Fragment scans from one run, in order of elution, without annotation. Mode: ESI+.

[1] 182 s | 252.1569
130.1215 : 999; 252.1574 : 265; 140.1066 : 174; 237.1594 : 144; 209.1634 : 128; 138.1263 : 77; 112.1125 : 67; 166.1149 : 64

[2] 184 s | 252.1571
130.1226 : 999; 252.1538 : 206; 237.1566 : 197; 209.1629 : 145; 166.1246 : 120; 139.0860 : 120; 140.1048 : 117; 198.1064 : 85; 237.1041 : 78; 209.1084 : 77; 153.1043 : 68; 194.1176 : 68; 98.0589 : 67; 112.1088 : 67

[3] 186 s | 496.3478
182.1186 : 999; 181.1345 : 983; 485.3860 : 299; 198.1621 : 260; 154.1226 : 232; 199.1443 : 214; 270.2202 : 189; 287.2479 : 175; 396.3045 : 171; 379.2717 : 164; 200.1313 : 137; 432.8066 : 126; 183.1208 : 121; 397.2831 : 121

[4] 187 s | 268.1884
268.1877 : 999; 252.1116 : 321; 266.1700 : 296; 223.0870 : 293; 122.0850 : 226; 206.0618 : 147; 133.0626 : 138; 129.0703 : 120; 144.0472 : 118; 144.0985 : 117; 130.0630 : 108; 236.0555 : 108; 204.0437 : 99; 253.0854 : 99

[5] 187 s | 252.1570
252.1561 : 999; 144.0429 : 62; 152.0732 : 45; 206.0806 : 43; 97.0738 : 41; 116.1082 : 38; 193.0440 : 34; 149.0134 : 33; 197.0785 : 33; 170.0622 : 32; 186.0932 : 32; 202.0604 : 32; 128.1060 : 32; 178.0650 : 31

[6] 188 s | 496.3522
252.1562 : 999; 268.1878 : 310; 266.1709 : 241; 182.1166 : 120; 254.1710 : 110; 181.1340 : 94; 253.1595 : 87; 208.1354 : 66

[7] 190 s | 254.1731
254.1722 : 999; 223.0856 : 188; 170.0603 : 174; 252.1559 : 101; 182.0953 : 68; 130.1233 : 67; 229.0607 : 65; 238.0558 : 63; 181.0753 : 56; 227.1168 : 52; 154.0645 : 46; 195.0933 : 45; 170.0946 : 44; 199.0904 : 42

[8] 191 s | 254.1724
170.0603 : 999; 254.1718 : 937; 252.1574 : 493; 205.0205 : 279; 223.0853 : 255; 181.0718 : 188; 154.0634 : 172; 238.0528 : 165; 169.0923 : 164; 170.1006 : 132; 182.0939 : 119; 130.0625 : 114; 223.0272 : 112; 208.0042 : 98

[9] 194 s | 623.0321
540.0065 : 999; 623.0319 : 892; 477.9896 : 392; 558.0162 : 315; 475.9937 : 216; 393.9703 : 194; 455.9880 : 191; 415.9747 : 142; 413.9763 : 116; 331.9543 : 108; 541.0101 : 107; 351.9604 : 90; 289.9438 : 69; 457.9820 : 63

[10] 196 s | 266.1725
206.0838 : 999; 266.1699 : 622; 247.0872 : 381; 207.0902 : 314; 219.0928 : 179; 188.0361 : 99; 185.0708 : 95; 235.0858 : 93; 248.0910 : 76; 248.1591 : 62; 205.0771 : 54; 220.0932 : 52

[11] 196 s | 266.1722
206.0831 : 999; 247.0866 : 441; 207.0908 : 375; 219.0905 : 267; 266.1725 : 266; 185.0719 : 163; 248.0914 : 107; 235.0862 : 82; 167.0612 : 54; 220.0936 : 52; 208.0924 : 48

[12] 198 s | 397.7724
182.1165 : 999; 154.1219 : 373; 200.1274 : 359; 270.2172 : 277; 181.1323 : 179; 253.1909 : 126; 226.1675 : 96; 183.1212 : 92; 379.2684 : 75; 199.1445 : 65; 380.2572 : 56; 198.1591 : 50; 271.2203 : 48

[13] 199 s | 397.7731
182.1156 : 999; 154.1226 : 410; 200.1268 : 324; 270.2128 : 271; 181.1324 : 258; 253.1877 : 106; 217.1546 : 95; 379.2722 : 88; 226.1636 : 75; 198.1587 : 68; 199.1378 : 57; 287.2365 : 53; 111.0446 : 47; 147.0647 : 47

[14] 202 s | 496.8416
182.1173 : 999; 200.1270 : 466; 154.1219 : 259; 181.1337 : 177; 468.3536 : 168; 270.2169 : 155; 253.1911 : 146; 183.1215 : 130; 379.2732 : 102; 217.1551 : 82; 398.2654 : 66; 397.2806 : 58; 199.1445 : 56; 271.2201 : 49

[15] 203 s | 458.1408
211.9832 : 999; 213.9969 : 496; 440.1278 : 176; 147.0625 : 173; 328.0693 : 139; 240.0120 : 135; 258.0400 : 104; 118.0347 : 89; 257.0392 : 89; 182.1204 : 87; 159.0692 : 87; 302.1611 : 86; 130.0322 : 81; 212.9809 : 78

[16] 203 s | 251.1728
251.1707 : 999; 122.0591 : 226; 177.0802 : 134; 143.0719 : 129; 164.0913 : 122; 134.0942 : 107; 249.0939 : 95; 191.0796 : 93; 148.0781 : 92; 97.0373 : 90; 200.1118 : 90; 95.0873 : 89; 205.0371 : 83; 207.0837 : 82

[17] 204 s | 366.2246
366.2263 : 999; 199.0844 : 163; 364.2062 : 155; 245.1236 : 137; 350.2292 : 116; 161.0705 : 106; 187.0857 : 102; 151.1249 : 96; 187.1077 : 93; 179.1113 : 92; 105.0698 : 83; 165.0972 : 82; 268.1118 : 79; 305.1113 : 72

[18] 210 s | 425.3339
224.1613 : 999; 182.1183 : 421; 225.1644 : 166; 154.1205 : 149; 181.1313 : 94; 183.1296 : 76; 253.1989 : 55; 270.2171 : 48; 200.1256 : 45

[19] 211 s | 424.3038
182.1171 : 999; 154.1222 : 417; 183.1233 : 113; 181.1323 : 105; 253.1902 : 95; 270.2160 : 94; 379.2677 : 72; 155.1271 : 58

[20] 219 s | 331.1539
137.0586 : 999; 227.1046 : 966; 253.0883 : 616; 195.0797 : 544; 255.1045 : 451; 221.0600 : 434; 151.0733 : 409; 253.1224 : 324; 285.1108 : 317; 223.0780 : 304; 228.1100 : 283; 284.0988 : 271; 225.0872 : 260; 221.0929 : 253

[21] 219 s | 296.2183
296.2214 : 999; 238.1018 : 117; 194.1931 : 108; 251.0816 : 92; 237.1220 : 77; 157.0998 : 76; 130.0654 : 68; 265.0994 : 64; 136.0394 : 62; 142.0168 : 62; 187.0855 : 62; 220.0389 : 59; 159.0619 : 58; 147.0511 : 57

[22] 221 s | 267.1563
223.0867 : 999; 252.0854 : 574; 251.0816 : 312; 250.0896 : 282; 143.0592 : 255; 249.0989 : 230; 234.0803 : 163; 224.0869 : 132; 120.0410 : 120; 135.1183 : 101; 226.1353 : 101; 248.0854 : 100; 105.0336 : 88; 208.1658 : 88

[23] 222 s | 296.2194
296.2217 : 999; 237.1033 : 162; 294.2054 : 158; 265.1015 : 147; 185.1324 : 106; 247.1059 : 77; 164.0929 : 76; 195.0903 : 72; 206.1524 : 64; 223.0913 : 64; 283.0721 : 64; 221.2281 : 63; 178.0332 : 62; 264.9814 : 61

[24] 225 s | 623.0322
540.0061 : 999; 623.0312 : 879; 477.9897 : 408; 558.0168 : 350; 475.9926 : 246; 393.9707 : 214; 455.9874 : 195; 415.9742 : 134; 541.0089 : 131; 413.9767 : 130; 331.9536 : 106; 351.9592 : 76; 289.9440 : 68; 457.9832 : 60

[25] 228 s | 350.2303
350.2318 : 999; 269.1043 : 106; 348.2099 : 99; 184.0757 : 74; 193.0434 : 74; 215.9826 : 66; 200.0766 : 65; 204.0653 : 61; 284.1138 : 61; 158.1050 : 60; 208.1295 : 55; 188.0733 : 51; 192.0155 : 51; 207.1014 : 51

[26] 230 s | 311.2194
263.0817 : 999; 264.0836 : 320; 206.0843 : 194; 205.0764 : 115; 281.0947 : 115; 207.0898 : 108; 235.0853 : 106; 311.2195 : 86; 309.0897 : 57; 180.0803 : 57; 234.0792 : 52

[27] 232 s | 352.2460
352.2468 : 999; 164.0945 : 126; 225.1371 : 59; 350.2281 : 58; 213.1356 : 53; 147.0593 : 50; 249.0699 : 45; 248.1062 : 45; 221.0328 : 43; 128.0731 : 38; 111.1205 : 34; 294.2517 : 34; 148.0852 : 33; 230.0841 : 33

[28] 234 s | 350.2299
164.0927 : 999; 350.2346 : 795; 333.1430 : 128; 224.1265 : 106; 196.0802 : 65; 202.0832 : 60; 156.0879 : 58; 165.0950 : 51; 334.1217 : 51; 242.0900 : 49; 191.1673 : 49; 216.1125 : 49; 143.0807 : 48; 249.1438 : 46

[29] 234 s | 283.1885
267.0725 : 999; 192.0677 : 799; 183.0889 : 702; 193.0767 : 702; 239.0849 : 660; 211.0877 : 652; 256.0518 : 610; 194.0576 : 556; 181.0811 : 527; 221.0694 : 522; 196.0581 : 493; 203.1810 : 410; 242.0668 : 405; 210.0777 : 385

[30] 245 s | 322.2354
322.2322 : 999; 289.1545 : 120; 233.1107 : 91; 240.1541 : 91; 235.0603 : 88; 259.1407 : 87; 228.1062 : 86; 214.1244 : 84; 224.0719 : 81; 254.0303 : 81; 177.0467 : 80; 263.1317 : 80; 138.0877 : 79; 164.0902 : 79

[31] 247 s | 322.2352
322.2338 : 999; 320.2095 : 137; 147.0582 : 121; 118.0623 : 112; 211.1405 : 90; 207.1179 : 70; 249.1868 : 59; 95.0823 : 56; 229.0829 : 55; 241.1054 : 51; 156.9952 : 50; 315.1547 : 50; 299.1741 : 47; 300.1888 : 45

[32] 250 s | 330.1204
204.0519 : 999; 330.1192 : 283; 146.0585 : 216; 246.0633 : 113; 169.0761 : 105; 181.0773 : 73; 143.0696 : 66; 147.0596 : 63; 227.0778 : 63; 144.0830 : 55; 159.0677 : 50; 236.0848 : 45; 282.0876 : 45; 215.0823 : 44

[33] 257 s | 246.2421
246.2447 : 999; 124.0876 : 285; 106.0864 : 150; 160.0680 : 130; 180.1760 : 113; 163.1634 : 108; 129.0715 : 93; 156.0658 : 91; 191.0822 : 90; 216.0352 : 89; 228.2253 : 88; 132.0380 : 86; 109.0989 : 81; 178.0743 : 81

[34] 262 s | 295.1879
295.1878 : 999; 121.1003 : 126; 95.0519 : 117; 143.0858 : 100; 151.1116 : 99; 275.2040 : 97; 277.2121 : 90; 293.1752 : 83; 97.1023 : 79; 273.0956 : 79; 234.1152 : 78; 185.0700 : 77; 133.1033 : 76; 153.0936 : 76

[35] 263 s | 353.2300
353.2289 : 999; 351.2184 : 107; 207.1009 : 58; 311.1537 : 52; 307.1285 : 51; 236.1003 : 51; 238.1473 : 49; 189.1303 : 45; 239.1616 : 45; 307.1854 : 45; 108.0428 : 43; 174.0539 : 42; 132.0839 : 40; 155.0870 : 37

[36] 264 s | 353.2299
353.2283 : 999; 273.1355 : 124; 229.1590 : 118; 211.0550 : 110; 351.2154 : 110; 185.0780 : 101; 334.1826 : 99; 120.0868 : 97; 121.0173 : 95; 108.0478 : 92; 311.1532 : 92; 259.1169 : 90; 289.9359 : 87; 182.0394 : 81

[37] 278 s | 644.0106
359.2105 : 999; 341.1999 : 791; 360.2136 : 188; 342.2025 : 155; 323.1880 : 122; 382.2221 : 50; 361.2173 : 41

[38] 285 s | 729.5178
305.1628 : 999; 287.1526 : 729; 499.3291 : 710; 500.3329 : 231; 481.3182 : 218; 269.1417 : 204; 306.1668 : 158; 482.3246 : 61; 288.1560 : 55; 501.3326 : 52

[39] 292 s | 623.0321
540.0076 : 999; 623.0324 : 898; 477.9911 : 379; 558.0176 : 329; 393.9718 : 279; 475.9955 : 212; 455.9876 : 210; 413.9796 : 150; 415.9723 : 129; 331.9563 : 121; 541.0129 : 110; 351.9615 : 86; 289.9443 : 80; 457.9864 : 76

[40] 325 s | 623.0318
540.0052 : 999; 623.0322 : 928; 477.9888 : 396; 558.0175 : 330; 475.9931 : 255; 393.9712 : 248; 455.9880 : 185; 415.9740 : 156; 413.9786 : 153; 331.9551 : 127; 541.0082 : 119; 351.9626 : 77; 289.9425 : 65; 457.9843 : 61

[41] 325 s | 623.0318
540.0064 : 999; 623.0311 : 863; 477.9897 : 411; 558.0170 : 344; 393.9700 : 264; 475.9951 : 241; 455.9863 : 212; 413.9772 : 167; 415.9736 : 147; 331.9528 : 146; 541.0078 : 118; 351.9605 : 109; 457.9813 : 84; 289.9431 : 65

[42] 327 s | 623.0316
540.0057 : 999; 623.0316 : 853; 477.9887 : 411; 558.0159 : 357; 393.9704 : 243; 475.9940 : 229; 455.9869 : 215; 413.9760 : 161; 415.9718 : 159; 331.9535 : 139; 541.0078 : 128; 351.9590 : 110; 457.9834 : 71; 289.9442 : 66

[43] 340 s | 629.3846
337.1783 : 999; 338.1830 : 161; 323.1587 : 149; 355.1871 : 106; 348.0218 : 82; 335.1641 : 77; 348.1253 : 76; 295.1121 : 72; 339.1693 : 71; 539.9941 : 71; 210.9939 : 70; 254.2506 : 70; 415.1789 : 65; 275.1667 : 62

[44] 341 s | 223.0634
207.0324 : 999; 191.0004 : 773; 208.0315 : 452; 196.9766 : 350; 207.1355 : 313; 209.0102 : 307; 169.0362 : 229; 177.1378 : 220; 121.0715 : 214; 164.1042 : 203; 214.9835 : 203; 181.1394 : 194; 163.0776 : 191; 191.9935 : 188

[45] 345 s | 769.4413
309.1790 : 999; 534.2877 : 997; 226.1161 : 990; 136.0752 : 564; 535.2903 : 431; 146.1156 : 423; 115.0837 : 332; 389.1815 : 314; 517.2675 : 290; 607.2968 : 246; 370.2940 : 229; 227.1201 : 191; 398.2843 : 170; 608.2977 : 159

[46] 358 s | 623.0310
540.0032 : 999; 623.0300 : 836; 477.9862 : 401; 558.0134 : 312; 393.9676 : 244; 475.9908 : 239; 455.9852 : 207; 413.9745 : 166; 415.9705 : 135; 331.9520 : 130; 541.0060 : 122; 351.9589 : 92; 457.9821 : 67; 289.9404 : 66

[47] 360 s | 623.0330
540.0052 : 999; 623.0320 : 818; 477.9897 : 449; 558.0182 : 359; 393.9697 : 281; 475.9957 : 279; 455.9882 : 272; 413.9772 : 170; 415.9701 : 151; 541.0084 : 150; 331.9543 : 143; 351.9585 : 103; 289.9447 : 93; 457.9805 : 79

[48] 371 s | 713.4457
713.4408 : 999; 371.1607 : 92; 425.1879 : 35; 331.2421 : 34; 227.0794 : 33; 233.1933 : 31; 179.1053 : 31; 163.1155 : 30; 388.3312 : 30; 295.0760 : 27; 301.0789 : 26; 336.0977 : 26; 387.2892 : 26; 317.2150 : 25

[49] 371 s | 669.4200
669.4156 : 999; 622.0267 : 138; 623.0389 : 41; 331.1784 : 40; 229.1112 : 33; 593.3292 : 27; 665.3727 : 24; 114.1035 : 24; 453.0282 : 24; 542.0482 : 21; 179.1270 : 21; 198.9635 : 21; 241.9843 : 20; 186.0912 : 19

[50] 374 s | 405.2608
405.2605 : 999; 225.0446 : 123; 190.1271 : 97; 366.2171 : 84; 332.0861 : 82; 177.1285 : 80; 299.1762 : 73; 193.0269 : 72; 365.2033 : 71; 236.9981 : 65; 199.1152 : 61; 247.1216 : 59; 198.0556 : 56; 252.0339 : 54

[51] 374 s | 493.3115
493.3130 : 999; 351.1916 : 102; 287.1405 : 76; 389.0285 : 75; 175.0297 : 67; 257.0864 : 65; 307.0473 : 65; 193.9934 : 58; 327.1425 : 58; 219.0206 : 57; 235.9632 : 56; 337.2285 : 56; 381.2109 : 56; 190.0436 : 54

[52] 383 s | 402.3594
283.2661 : 999; 284.2639 : 364; 115.9594 : 103; 177.9863 : 86; 371.9717 : 86; 147.0775 : 78; 198.0974 : 77; 149.0947 : 75; 133.9867 : 71; 246.9901 : 71; 99.0786 : 70; 294.2810 : 70; 170.0509 : 65; 402.3586 : 65

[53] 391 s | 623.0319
540.0059 : 999; 623.0310 : 884; 477.9894 : 377; 558.0170 : 330; 393.9696 : 262; 475.9936 : 222; 455.9869 : 191; 413.9763 : 156; 415.9728 : 154; 541.0089 : 121; 331.9538 : 114; 351.9607 : 95; 289.9455 : 80; 457.9828 : 74

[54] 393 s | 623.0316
540.0062 : 999; 623.0319 : 846; 477.9893 : 403; 558.0172 : 296; 393.9716 : 252; 475.9931 : 225; 455.9880 : 183; 413.9763 : 150; 415.9710 : 138; 331.9557 : 132; 541.0089 : 123; 351.9601 : 99; 289.9432 : 85; 457.9830 : 73

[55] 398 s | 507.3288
507.3271 : 999; 184.0799 : 115; 104.1033 : 105; 232.0964 : 83; 124.1208 : 69; 197.1279 : 65; 141.1214 : 61; 144.0742 : 56; 196.0581 : 56; 113.0905 : 53; 127.0355 : 51; 422.2419 : 49; 222.1190 : 48; 292.9279 : 47

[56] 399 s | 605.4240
605.4204 : 999; 176.0670 : 52; 141.0541 : 50; 427.2176 : 48; 253.1779 : 47; 305.8658 : 44; 417.2772 : 44; 209.8730 : 44; 419.1321 : 44; 191.0198 : 43; 164.9217 : 42; 364.1272 : 41; 147.0774 : 40; 211.0883 : 40

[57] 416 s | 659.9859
133.0855 : 999; 459.2810 : 977; 180.9694 : 624; 221.1433 : 595; 349.1649 : 521; 397.9944 : 521; 334.2406 : 492; 126.9454 : 463; 172.1297 : 463; 285.8420 : 463; 307.2377 : 455; 285.2242 : 433; 312.2532 : 419; 131.0710 : 411

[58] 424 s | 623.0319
540.0066 : 999; 623.0316 : 785; 477.9898 : 358; 558.0159 : 273; 475.9935 : 247; 393.9710 : 217; 455.9888 : 164; 413.9761 : 156; 415.9735 : 145; 541.0076 : 124; 331.9549 : 109; 351.9602 : 79; 289.9440 : 73; 353.9569 : 62

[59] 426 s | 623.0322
540.0063 : 999; 623.0320 : 831; 477.9899 : 436; 558.0176 : 390; 475.9945 : 270; 393.9703 : 267; 455.9869 : 225; 413.9785 : 173; 415.9729 : 138; 331.9545 : 134; 541.0099 : 100; 289.9421 : 93; 351.9619 : 67; 457.9811 : 66

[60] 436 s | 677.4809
677.4830 : 999; 164.9327 : 55; 133.0855 : 54; 348.1814 : 54; 164.9827 : 53; 214.0822 : 48; 274.9975 : 45; 672.2463 : 44; 674.4535 : 43; 612.7219 : 41; 201.0546 : 40; 649.1906 : 40; 346.2689 : 40; 196.9800 : 39

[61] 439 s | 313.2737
230.1443 : 999; 184.9784 : 577; 182.1001 : 560; 101.0337 : 534; 182.1603 : 534; 237.1534 : 491; 195.1801 : 474; 176.0575 : 465; 139.0310 : 422; 189.1131 : 405; 105.0326 : 396; 265.1774 : 388; 311.1411 : 379

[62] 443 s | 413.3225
413.3216 : 999; 141.0694 : 63; 183.0216 : 61; 135.1132 : 60; 213.0653 : 57; 225.0013 : 55; 219.0581 : 54; 147.9672 : 53; 311.1743 : 50; 322.0793 : 50; 145.1037 : 46; 180.9161 : 46; 407.4495 : 44

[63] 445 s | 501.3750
501.3776 : 999; 267.1075 : 47; 167.0101 : 37; 310.1006 : 37; 246.9471 : 35; 170.9977 : 31; 351.1559 : 27; 189.0528 : 25; 297.1697 : 25; 268.9928 : 24

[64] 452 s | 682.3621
582.2504 : 999; 581.2446 : 859; 638.3074 : 386; 525.1746 : 317; 637.2908 : 299; 526.1882 : 243; 337.0219 : 201; 583.2542 : 196; 393.0876 : 130; 469.1066 : 123; 639.3255 : 100; 239.0440 : 95; 394.0855 : 93; 295.1082 : 92

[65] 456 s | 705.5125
705.5117 : 999; 160.9824 : 49; 193.1189 : 46; 138.9074 : 45; 254.9776 : 36; 291.0074 : 29; 330.1476 : 27; 140.0718 : 26; 232.9944 : 26; 367.0404 : 26; 647.0524 : 25; 178.1287 : 24; 151.1512 : 23; 163.1116 : 23

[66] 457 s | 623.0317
540.0068 : 999; 623.0311 : 723; 477.9888 : 415; 558.0151 : 401; 393.9702 : 244; 455.9870 : 222; 475.9938 : 222; 415.9731 : 161; 413.9769 : 155; 351.9586 : 125; 331.9539 : 118; 541.0095 : 100; 457.9836 : 82; 289.9442 : 81

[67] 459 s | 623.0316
540.0056 : 999; 623.0320 : 780; 477.9885 : 415; 558.0176 : 307; 393.9689 : 245; 475.9941 : 221; 455.9859 : 201; 415.9705 : 179; 413.9763 : 140; 331.9541 : 121; 351.9614 : 100; 541.0086 : 98; 289.9434 : 87; 457.9843 : 82

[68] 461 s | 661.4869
661.4780 : 999; 301.2160 : 100; 281.1127 : 80; 524.1459 : 78; 169.2003 : 76; 489.2399 : 76; 158.9610 : 75; 322.1808 : 75; 321.1783 : 74; 495.2670 : 73; 595.0231 : 72; 658.2615 : 68; 642.9832 : 65; 146.9800 : 64

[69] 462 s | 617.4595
617.4579 : 999; 540.0047 : 122; 558.0160 : 72; 477.9927 : 55; 393.9719 : 52; 559.1343 : 49; 455.9833 : 47; 351.9641 : 39; 413.9726 : 36; 415.9741 : 35; 395.9645 : 24; 285.9489 : 23; 475.9895 : 23; 209.9857 : 23

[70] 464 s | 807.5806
807.5787 : 999; 121.0277 : 65; 176.0667 : 60; 167.0608 : 58; 225.1628 : 44; 533.6428 : 43; 266.9729 : 42; 293.1793 : 39; 481.8903 : 39; 475.0250 : 38; 256.9469 : 37; 313.1724 : 37; 697.8018 : 36; 278.9155 : 36

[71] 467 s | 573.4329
573.4330 : 999; 192.0397 : 51; 516.4052 : 40; 252.0935 : 40; 203.0573 : 37; 211.1745 : 33; 193.1088 : 33; 358.8771 : 32; 405.9925 : 29; 428.1064 : 28; 186.8885 : 28; 217.0484 : 27; 264.0320 : 25; 294.2021 : 25

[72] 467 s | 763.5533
763.5527 : 999; 361.0294 : 69; 621.4876 : 41; 504.9802 : 40; 216.9267 : 38; 689.1196 : 38; 267.1690 : 37; 284.8300 : 37; 257.9614 : 36; 427.1241 : 36; 598.3478 : 36; 99.0432 : 34; 433.3846 : 34; 305.0977 : 34

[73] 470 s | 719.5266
719.5276 : 999; 149.1336 : 24; 98.9182 : 23; 194.0882 : 23; 481.1634 : 22; 659.8339 : 22; 467.8792 : 21; 524.3944 : 21; 344.9152 : 20; 434.3103 : 20; 398.9387 : 18; 437.2052 : 18; 717.3734 : 18; 213.2168 : 17

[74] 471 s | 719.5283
719.5258 : 999; 174.9954 : 41; 164.0741 : 38; 538.1984 : 37; 620.4717 : 36; 661.4435 : 36; 678.9741 : 36; 304.1997 : 34; 244.8718 : 34; 395.2097 : 34; 578.5598 : 34; 134.0097 : 33; 410.9984 : 29; 602.5251 : 29

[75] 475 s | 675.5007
675.5013 : 999; 336.0248 : 77; 204.9088 : 74; 672.4936 : 68; 672.5353 : 68; 629.8151 : 67; 190.1196 : 63; 339.1181 : 63; 342.1505 : 62; 345.2412 : 61; 211.1509 : 59; 417.2249 : 59; 535.3704 : 59; 222.8854 : 56

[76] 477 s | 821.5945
821.5967 : 999; 341.2171 : 70; 176.0044 : 63; 552.1998 : 63; 508.4760 : 60; 213.2146 : 54; 617.5736 : 54; 483.3347 : 52; 260.1403 : 51; 648.2117 : 51; 456.9324 : 49; 137.0781 : 44; 544.1009 : 44; 663.0325 : 44

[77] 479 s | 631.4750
631.4742 : 999; 184.0726 : 122; 285.0206 : 51; 118.1201 : 45; 147.0734 : 43; 595.3044 : 42; 357.0676 : 42; 104.1037 : 37; 184.8848 : 29; 211.0786 : 29; 233.1108 : 29; 130.9245 : 27; 315.0790 : 27; 385.1999 : 27

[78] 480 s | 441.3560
441.3539 : 999; 184.8887 : 111; 187.1464 : 82; 439.1951 : 77; 140.0652 : 69; 216.0456 : 65; 121.1002 : 64; 168.0945 : 64; 233.1113 : 64; 205.0364 : 63; 318.1331 : 63; 362.8160 : 63; 314.1187 : 61; 224.0998 : 57

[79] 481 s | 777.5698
777.5717 : 999; 192.0032 : 35; 213.1207 : 34; 226.1212 : 33; 424.3187 : 33; 371.1214 : 29; 105.1049 : 29; 266.2599 : 29; 198.1191 : 28; 610.6226 : 28; 775.5533 : 27; 225.0645 : 26; 560.3550 : 25; 775.5169 : 25

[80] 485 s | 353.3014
353.3039 : 999; 117.0789 : 157; 149.0995 : 135; 100.0645 : 108; 118.0781 : 90; 178.1706 : 71; 294.9932 : 68; 109.1017 : 67; 135.0847 : 67; 314.3008 : 67; 211.1803 : 66; 97.0423 : 65; 165.1329 : 62; 274.2678 : 60

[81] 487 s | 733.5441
733.5476 : 999; 162.0472 : 160; 230.1061 : 97; 179.1002 : 95; 467.1477 : 91; 188.0341 : 86; 411.3501 : 82; 631.4269 : 82; 226.8532 : 80; 184.8915 : 78; 421.3320 : 73; 198.8604 : 72; 203.1400 : 72; 309.1231 : 71

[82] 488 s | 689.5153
689.5211 : 999; 215.1822 : 42; 207.1006 : 36; 284.8112 : 35; 496.9768 : 34; 95.0813 : 33; 635.3745 : 32; 317.1986 : 31; 381.1367 : 29; 326.8322 : 29; 590.2654 : 29; 350.0110 : 28; 573.4699 : 28; 204.0675 : 27

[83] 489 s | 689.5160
689.5153 : 999; 179.1445 : 29; 176.0590 : 26; 485.3484 : 23; 169.1948 : 21; 118.0989 : 21; 563.3785 : 21; 275.2065 : 20; 220.1059 : 19; 381.2933 : 18; 248.1722 : 18; 110.0938 : 17; 293.0844 : 17; 117.0872 : 17

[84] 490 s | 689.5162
689.5185 : 999; 184.8870 : 51; 168.9828 : 47; 397.2570 : 36; 507.0027 : 35; 509.2022 : 35; 239.2344 : 35; 536.5340 : 34; 407.1640 : 31; 413.9337 : 31; 519.3653 : 31; 573.4879 : 30; 181.1621 : 29; 193.0906 : 29

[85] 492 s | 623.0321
540.0051 : 999; 623.0300 : 934; 477.9888 : 468; 558.0160 : 357; 475.9919 : 326; 393.9703 : 250; 455.9866 : 241; 413.9767 : 210; 415.9718 : 187; 331.9547 : 174; 289.9432 : 120; 541.0076 : 114; 351.9597 : 101; 457.9818 : 78

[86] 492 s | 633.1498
633.1480 : 999; 357.0700 : 238; 355.0723 : 227; 299.0588 : 205; 225.0477 : 162; 301.0605 : 135; 300.0628 : 125; 224.0613 : 119; 358.0663 : 114; 223.0649 : 105; 356.0747 : 98; 361.0297 : 93; 226.0601 : 90; 227.0355 : 81

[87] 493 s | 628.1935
355.0689 : 999; 223.0672 : 626; 299.0611 : 498; 285.0113 : 474; 359.0294 : 401; 225.0415 : 382; 303.0268 : 313; 357.0661 : 257; 286.0139 : 226; 356.0694 : 220; 167.0547 : 202; 226.0441 : 188; 300.0551 : 139; 301.0620 : 139

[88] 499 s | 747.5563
747.5614 : 999; 356.2090 : 47; 346.2383 : 44; 429.3476 : 42; 99.0820 : 41; 235.1302 : 40; 305.0026 : 38; 382.1557 : 38; 288.9775 : 35; 360.1318 : 34; 446.7106 : 32; 345.8339 : 31; 409.9505 : 31; 489.0995 : 31

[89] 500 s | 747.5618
747.5630 : 999; 245.1226 : 51; 142.0223 : 50; 284.8199 : 49; 447.7335 : 44; 301.1401 : 43; 115.0897 : 42; 285.8460 : 42; 181.0421 : 41; 198.2284 : 40; 233.1164 : 39; 263.2330 : 37; 333.2439 : 36; 240.2530 : 35

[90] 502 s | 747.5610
747.5549 : 999; 484.2784 : 49; 279.0177 : 48; 133.0870 : 47; 249.1375 : 44; 109.0932 : 43; 228.0453 : 40; 223.1218 : 38; 149.9575 : 36; 145.0970 : 35; 411.0441 : 35; 439.3479 : 33; 467.2341 : 32; 284.0149 : 32

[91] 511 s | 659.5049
659.5054 : 999; 107.0646 : 18; 184.0795 : 16; 231.0691 : 16; 382.3020 : 15; 247.1649 : 15; 278.9933 : 15; 495.2690 : 15; 121.1019 : 14; 399.8540 : 14; 181.9462 : 14; 162.0099 : 13; 162.9097 : 13; 249.1820 : 13

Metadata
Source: Actinomycetes
Preparation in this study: Actinomycete culture extracts (ethyl acetate, DCM/MeOH and other fractions); UltiMate 3000 UPLC with Bruker Maxis Q-TOF, ESI.
Data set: T ISH SEVEN STRAIN MODELLING
